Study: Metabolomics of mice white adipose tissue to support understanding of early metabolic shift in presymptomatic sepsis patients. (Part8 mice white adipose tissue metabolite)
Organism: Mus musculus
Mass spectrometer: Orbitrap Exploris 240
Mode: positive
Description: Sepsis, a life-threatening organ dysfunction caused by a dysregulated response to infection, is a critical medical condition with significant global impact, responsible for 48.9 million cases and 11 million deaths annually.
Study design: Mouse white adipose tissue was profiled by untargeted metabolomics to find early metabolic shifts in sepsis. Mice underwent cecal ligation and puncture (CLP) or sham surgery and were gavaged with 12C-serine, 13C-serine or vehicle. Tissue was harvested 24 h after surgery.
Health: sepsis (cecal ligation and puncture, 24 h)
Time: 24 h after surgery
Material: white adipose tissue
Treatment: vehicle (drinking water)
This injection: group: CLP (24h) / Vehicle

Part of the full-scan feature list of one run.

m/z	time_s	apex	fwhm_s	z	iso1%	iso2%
551.340	489	1.1e5	3	-	-	-
128.107	489	1.0e5	14	-	-	-
299.162	490	1.6e5	3	-	-	-
193.122	490	1.2e5	7	-	-	-
195.102	490	1.1e5	5	-	-	-
387.193	491	5.9e5	3	-	-	-
197.190	491	1.4e5	5	-	-	-
233.190	491	1.2e5	9	-	-	-
113.096	491	1.1e5	15	-	-	-
211.206	491	9.4e4	3	-	-	-
217.068	491	1.1e5	9	-	-	-
247.227	491	1.1e5	41	-	-	-
137.096	492	1.1e5	35	-	-	-
265.179	492	7.3e4	4	-	-	-
252.172	493	2.6e5	3	-	-	-
176.972	493	1.2e5	51	-	-	-
135.080	493	6.9e5	3	-	-	-
311.128	493	5.5e5	3	-	-	-
223.075	493	3.4e5	3	-	-	-
451.353	493	2.6e5	3	-	-	-
356.185	493	2.5e5	3	-	-	-
363.099	493	1.9e5	5	-	-	-
358.222	493	1.9e5	3	-	-	-
230.248	494	5.3e5	4	-	-	-
88.112	494	1.3e5	41	-	-	-
654.259	494	7.8e4	5	-	-	-
548.503	494	7.6e4	5	-	-	-
177.055	495	8.3e5	3	-	-	-
163.039	495	5.5e5	4	-	-	-
251.128	495	4.9e5	3	-	-	-
129.127	495	4.2e5	3	-	-	-
314.850	495	3.2e5	86	-	-	-
237.080	495	2.3e5	5	-	-	-
217.162	495	2.3e5	8	-	-	-
150.027	495	1.4e5	3	-	-	-
503.822	495	8.1e4	6	-	-	-
143.107	495	7.9e4	9	-	-	-
263.081	495	4.9e5	4	-	-	-
203.143	495	2.8e5	3	-	-	-
304.300	496	7.8e5	3	-	-	-
